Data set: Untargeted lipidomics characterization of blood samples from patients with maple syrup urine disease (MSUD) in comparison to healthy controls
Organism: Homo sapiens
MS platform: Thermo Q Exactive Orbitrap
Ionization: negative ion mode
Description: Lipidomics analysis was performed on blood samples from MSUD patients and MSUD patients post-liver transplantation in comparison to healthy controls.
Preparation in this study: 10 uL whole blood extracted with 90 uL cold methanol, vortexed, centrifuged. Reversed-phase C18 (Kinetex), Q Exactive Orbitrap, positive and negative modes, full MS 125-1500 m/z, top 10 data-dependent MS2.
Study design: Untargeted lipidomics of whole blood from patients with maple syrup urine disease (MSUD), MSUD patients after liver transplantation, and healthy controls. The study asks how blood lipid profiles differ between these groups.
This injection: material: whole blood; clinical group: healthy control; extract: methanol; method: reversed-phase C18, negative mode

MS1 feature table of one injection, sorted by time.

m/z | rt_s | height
530.253 | 50 | 1.1e4
281.151 | 50 | 1.0e4
213.077 | 50 | 9.4e3
178.098 | 51 | 2.5e5
143.045 | 51 | 1.6e5
164.082 | 51 | 1.6e5
153.102 | 51 | 1.5e5
127.086 | 51 | 1.3e5
211.108 | 51 | 1.1e5
151.087 | 51 | 1.0e5
137.071 | 51 | 9.0e4
125.071 | 51 | 8.3e4
176.082 | 51 | 8.1e4
230.140 | 51 | 7.7e4
183.113 | 51 | 7.5e4
155.082 | 51 | 7.2e4
163.087 | 51 | 6.9e4
205.109 | 51 | 6.3e4
212.104 | 51 | 5.9e4
269.151 | 51 | 5.9e4
169.097 | 51 | 5.3e4
166.086 | 51 | 5.1e4
463.307 | 51 | 4.9e4
412.967 | 51 | 4.8e4
138.055 | 51 | 4.7e4
194.093 | 51 | 4.5e4
182.093 | 51 | 4.1e4
145.051 | 51 | 3.9e4
126.055 | 51 | 3.8e4
157.097 | 51 | 3.6e4
141.066 | 51 | 3.1e4
189.077 | 51 | 3.1e4
165.102 | 51 | 3.0e4
231.135 | 51 | 2.9e4
147.067 | 51 | 2.9e4
138.066 | 51 | 2.8e4
262.156 | 51 | 2.5e4
226.120 | 51 | 2.5e4
133.040 | 51 | 2.2e4
142.050 | 51 | 2.2e4
140.082 | 51 | 2.2e4
263.152 | 51 | 2.0e4
249.136 | 51 | 1.9e4
195.077 | 51 | 1.9e4
186.078 | 51 | 1.9e4
134.071 | 51 | 1.9e4
161.082 | 51 | 1.7e4
296.162 | 51 | 1.7e4
212.129 | 51 | 1.6e4
168.066 | 51 | 1.5e4
156.102 | 51 | 1.4e4
282.146 | 51 | 1.3e4
187.062 | 51 | 1.3e4
156.056 | 51 | 1.3e4
254.151 | 51 | 1.3e4
294.146 | 51 | 1.2e4
142.086 | 51 | 1.2e4
165.077 | 51 | 1.2e4
209.104 | 51 | 1.1e4
191.101 | 51 | 1.1e4
265.131 | 51 | 1.1e4
218.104 | 51 | 1.1e4
181.061 | 51 | 1.1e4
159.077 | 51 | 9.9e3
291.146 | 51 | 9.9e3
140.045 | 51 | 9.5e3
197.093 | 51 | 9.3e4
166.098 | 51 | 7.0e4
368.977 | 51 | 6.8e4
216.124 | 51 | 3.7e4
252.136 | 51 | 2.4e4
188.092 | 51 | 1.8e4
218.093 | 51 | 1.7e4
271.167 | 51 | 1.5e4
206.129 | 51 | 1.4e4
198.078 | 51 | 1.3e4
164.895 | 51 | 9.1e3
136.890 | 52 | 3.4e4
223.145 | 52 | 2.6e4
259.023 | 52 | 1.1e4
219.114 | 52 | 1.0e4
174.113 | 52 | 8.8e3
144.048 | 52 | 1.0e4
251.165 | 52 | 8.5e3
327.254 | 52 | 8.4e3
237.136 | 52 | 1.4e4
301.218 | 53 | 9.7e3
163.050 | 53 | 9.5e3
397.224 | 53 | 1.3e4
278.151 | 53 | 8.6e3
161.893 | 53 | 8.2e3
279.197 | 54 | 2.7e4
556.332 | 54 | 2.7e4
135.894 | 54 | 1.4e4
327.136 | 54 | 1.3e4
556.268 | 54 | 1.2e4
611.380 | 54 | 1.0e4
317.977 | 54 | 1.0e4
348.998 | 54 | 1.0e4
156.066 | 54 | 2.5e4
608.321 | 54 | 1.4e4
205.098 | 54 | 1.3e4
323.223 | 54 | 1.1e4
270.252 | 54 | 1.1e4
297.047 | 54 | 8.6e3
250.156 | 55 | 2.5e4
284.162 | 55 | 1.9e4
170.093 | 55 | 1.8e4
308.162 | 55 | 1.6e4
128.070 | 55 | 1.4e4
288.182 | 55 | 1.1e4
200.093 | 55 | 1.1e4
216.089 | 55 | 9.0e3
202.072 | 55 | 8.8e3
271.119 | 55 | 8.7e3
286.934 | 55 | 7.3e3
483.297 | 55 | 2.7e4
222.077 | 55 | 1.5e4
208.950 | 55 | 1.1e4
148.076 | 55 | 1.0e4
168.085 | 55 | 7.5e3
286.166 | 56 | 1.2e4
167.118 | 57 | 1.2e4
238.969 | 57 | 2.8e4
327.218 | 57 | 1.3e4
227.103 | 57 | 8.0e3
198.077 | 58 | 1.1e4
196.097 | 58 | 9.1e3
327.254 | 58 | 8.5e3
145.076 | 58 | 8.4e3
240.968 | 58 | 7.6e3
202.987 | 58 | 8.0e3
187.009 | 59 | 3.1e4
511.183 | 59 | 1.8e4
255.590 | 59 | 9.6e3
466.257 | 59 | 9.1e3
214.108 | 59 | 8.9e3
188.129 | 59 | 7.9e3
359.223 | 59 | 1.1e4
180.066 | 59 | 1.0e4
451.307 | 59 | 9.8e3
335.223 | 59 | 2.2e5
207.139 | 59 | 3.9e4
226.145 | 59 | 1.2e4
258.136 | 59 | 1.1e4
391.286 | 59 | 8.4e3
224.027 | 60 | 6.4e4
255.246 | 60 | 1.1e4
200.858 | 60 | 7.0e3
309.207 | 60 | 1.1e5
240.058 | 60 | 5.5e4
568.326 | 60 | 1.2e4
231.143 | 60 | 8.7e3
215.165 | 60 | 7.3e3
277.167 | 60 | 9.6e3
255.088 | 61 | 3.7e4
156.056 | 61 | 8.1e3
145.051 | 61 | 1.5e4
295.109 | 61 | 9.9e3
132.922 | 61 | 9.7e3
704.338 | 61 | 9.7e3
431.317 | 61 | 9.3e3
348.999 | 61 | 8.4e3
327.193 | 62 | 7.4e3
390.313 | 62 | 6.8e3
636.352 | 62 | 1.2e4
574.279 | 62 | 1.0e4
219.051 | 62 | 6.3e3
409.223 | 63 | 1.8e4
131.035 | 63 | 1.5e4
325.239 | 63 | 1.1e4
210.113 | 63 | 1.0e4
173.071 | 63 | 8.8e3
237.150 | 63 | 1.6e4
249.150 | 63 | 1.2e4
169.065 | 63 | 1.1e4
200.093 | 63 | 1.0e4
182.118 | 63 | 9.1e3
301.217 | 63 | 8.9e3
571.345 | 64 | 1.4e4
558.284 | 64 | 2.0e4
139.075 | 64 | 7.8e3
441.250 | 65 | 5.0e4
570.342 | 65 | 4.2e4
453.323 | 65 | 3.1e4
411.239 | 65 | 1.2e4
267.197 | 65 | 5.8e4
214.153 | 66 | 6.5e3
140.034 | 66 | 6.2e3
534.285 | 66 | 1.4e4
246.981 | 66 | 7.7e3
555.335 | 66 | 7.1e3
391.286 | 67 | 4.3e4
536.263 | 67 | 8.1e3
273.098 | 67 | 7.2e3
310.177 | 67 | 7.3e3
285.135 | 67 | 7.2e3
510.284 | 67 | 1.3e4
220.996 | 67 | 7.1e3
295.138 | 68 | 8.7e3
201.149 | 68 | 6.8e3
433.223 | 68 | 1.0e4
164.895 | 68 | 8.1e3
231.143 | 68 | 6.8e3
214.108 | 68 | 6.7e3
432.312 | 69 | 2.2e4
447.135 | 69 | 1.0e4
476.979 | 69 | 1.0e4
227.140 | 69 | 8.1e3
341.270 | 69 | 7.8e3
182.921 | 69 | 7.1e3
130.058 | 69 | 7.4e3
392.977 | 69 | 1.3e4
634.337 | 69 | 1.3e4
1268.158 | 69 | 1.1e4
291.197 | 69 | 1.1e4
141.055 | 69 | 7.8e3
293.176 | 69 | 5.7e3
265.181 | 70 | 2.8e4
559.287 | 70 | 7.4e3
194.082 | 70 | 6.7e3
294.216 | 70 | 6.7e3
337.239 | 70 | 8.6e4
281.241 | 70 | 1.3e4
568.326 | 70 | 1.1e4
143.020 | 70 | 7.8e3
240.969 | 71 | 8.0e3
498.344 | 71 | 9.4e3
560.263 | 71 | 7.5e3
197.082 | 71 | 7.0e3
249.150 | 71 | 6.5e3
449.255 | 72 | 1.9e5
533.272 | 72 | 2.4e4
462.964 | 72 | 2.2e4
854.437 | 72 | 1.4e4
538.279 | 72 | 3.6e4
418.974 | 72 | 2.0e4
429.192 | 72 | 7.2e3
497.349 | 72 | 8.6e3
346.178 | 72 | 7.0e3
339.254 | 73 | 5.0e4
453.323 | 73 | 3.3e4
137.023 | 73 | 6.4e3
267.114 | 73 | 1.1e5
532.269 | 73 | 8.4e4
297.125 | 73 | 1.5e4
141.018 | 73 | 1.2e4
482.295 | 73 | 8.3e3
327.182 | 73 | 7.2e3
297.280 | 73 | 6.4e3
361.239 | 74 | 2.0e4
443.266 | 74 | 1.4e4
262.096 | 74 | 1.2e4
279.197 | 74 | 1.1e4
536.299 | 74 | 9.6e3
325.239 | 74 | 8.0e3
445.297 | 74 | 7.6e3
282.244 | 74 | 7.0e3
195.102 | 74 | 6.6e3
197.154 | 74 | 1.9e4
258.179 | 74 | 9.1e3
1149.603 | 74 | 8.0e3
329.161 | 74 | 6.3e3
143.990 | 75 | 1.3e4
333.208 | 75 | 1.1e4
239.202 | 75 | 7.9e3
152.034 | 75 | 6.5e3
308.162 | 75 | 9.5e3
291.125 | 75 | 8.1e3
525.199 | 75 | 7.9e3
267.172 | 75 | 7.9e3
202.072 | 75 | 6.8e3
315.254 | 76 | 3.4e4
428.281 | 76 | 1.3e4
515.305 | 76 | 1.2e4
163.076 | 76 | 7.9e3
435.239 | 76 | 7.7e3
594.342 | 76 | 1.5e5
194.905 | 76 | 5.6e4
255.088 | 76 | 8.6e3
229.119 | 76 | 7.6e3
196.097 | 76 | 6.5e3
327.218 | 76 | 6.5e3
207.139 | 76 | 6.3e3
236.971 | 76 | 1.6e5
583.257 | 76 | 1.5e5
350.211 | 76 | 5.4e4
401.302 | 76 | 3.4e4
237.916 | 76 | 9.0e3
522.238 | 76 | 7.2e3
476.242 | 77 | 1.8e4
325.120 | 77 | 1.3e4
520.305 | 77 | 9.7e3
195.102 | 77 | 9.4e3
182.118 | 77 | 8.7e3
319.264 | 77 | 8.4e3
179.071 | 77 | 6.3e3
349.239 | 77 | 6.3e3
283.138 | 77 | 1.3e4
315.197 | 77 | 6.7e3
492.274 | 78 | 1.7e5
313.156 | 78 | 1.4e4
286.166 | 78 | 1.1e4
239.129 | 78 | 9.3e3
282.244 | 78 | 7.8e3
207.102 | 78 | 7.1e3
431.317 | 78 | 1.8e4
277.145 | 78 | 9.7e3
491.262 | 78 | 1.5e4
219.051 | 78 | 1.0e4
429.192 | 78 | 9.9e3
451.247 | 78 | 9.0e3
139.075 | 78 | 8.2e3
178.061 | 78 | 7.1e3
207.051 | 78 | 6.4e3
487.328 | 79 | 1.3e4
395.244 | 79 | 1.1e4
215.129 | 79 | 1.0e4
429.285 | 79 | 8.3e3
541.277 | 79 | 7.5e3
284.030 | 79 | 6.3e3
146.965 | 79 | 3.8e4
243.197 | 79 | 2.0e4
504.274 | 79 | 1.2e4
432.193 | 79 | 1.0e4
271.228 | 80 | 1.6e5
507.224 | 80 | 1.4e5
618.342 | 80 | 2.1e4
561.303 | 80 | 1.9e4
427.271 | 80 | 1.2e4
341.151 | 80 | 1.1e4
195.905 | 80 | 1.0e4
197.081 | 80 | 8.1e3
612.148 | 80 | 7.7e3
343.213 | 80 | 7.6e3
177.967 | 80 | 6.7e3
608.302 | 80 | 3.5e4
634.337 | 80 | 1.0e4
240.968 | 80 | 6.8e3
543.391 | 81 | 1.3e4
393.229 | 81 | 9.6e3
364.258 | 81 | 5.6e3
514.258 | 81 | 2.1e4
219.051 | 81 | 9.7e3
320.232 | 81 | 9.3e3
186.157 | 81 | 9.0e3
445.281 | 81 | 9.0e3
341.109 | 81 | 8.3e3
453.323 | 81 | 8.1e3
136.076 | 81 | 8.0e3
246.981 | 81 | 7.2e3
180.066 | 81 | 7.0e3
236.992 | 81 | 2.2e4
373.275 | 81 | 1.4e4
365.032 | 81 | 1.1e4
516.274 | 82 | 1.8e5
339.254 | 82 | 1.5e5
592.326 | 82 | 5.7e4
425.255 | 82 | 4.5e4
430.297 | 82 | 1.9e4
564.295 | 82 | 1.4e4
178.061 | 82 | 6.7e3
270.169 | 82 | 5.2e3
160.973 | 82 | 6.4e3
376.988 | 82 | 6.1e3
490.258 | 83 | 6.3e4
409.224 | 83 | 2.3e4
498.931 | 83 | 1.3e4
343.037 | 83 | 1.1e4
407.281 | 83 | 8.7e3
143.020 | 83 | 8.5e3
489.214 | 84 | 2.4e4
556.269 | 84 | 1.2e4
258.179 | 84 | 1.1e4
469.029 | 84 | 1.0e4
482.757 | 84 | 9.9e3
182.921 | 84 | 9.0e3
214.153 | 84 | 7.3e3
285.135 | 84 | 6.0e3
475.225 | 84 | 5.0e4
534.985 | 84 | 4.1e4
506.990 | 84 | 2.5e4
297.125 | 84 | 1.6e4
442.994 | 84 | 1.5e4
317.977 | 84 | 1.3e4
392.977 | 84 | 1.2e4
498.284 | 84 | 9.1e3
161.913 | 84 | 6.7e3
271.941 | 84 | 6.2e3
520.305 | 85 | 2.2e4
482.255 | 85 | 1.8e4
281.241 | 85 | 1.2e4
480.279 | 85 | 8.4e3
491.338 | 85 | 7.6e3
562.279 | 85 | 6.4e3
568.326 | 85 | 1.0e4
312.227 | 85 | 7.5e3
140.082 | 85 | 6.8e3
351.164 | 86 | 1.1e4
870.383 | 86 | 1.0e4
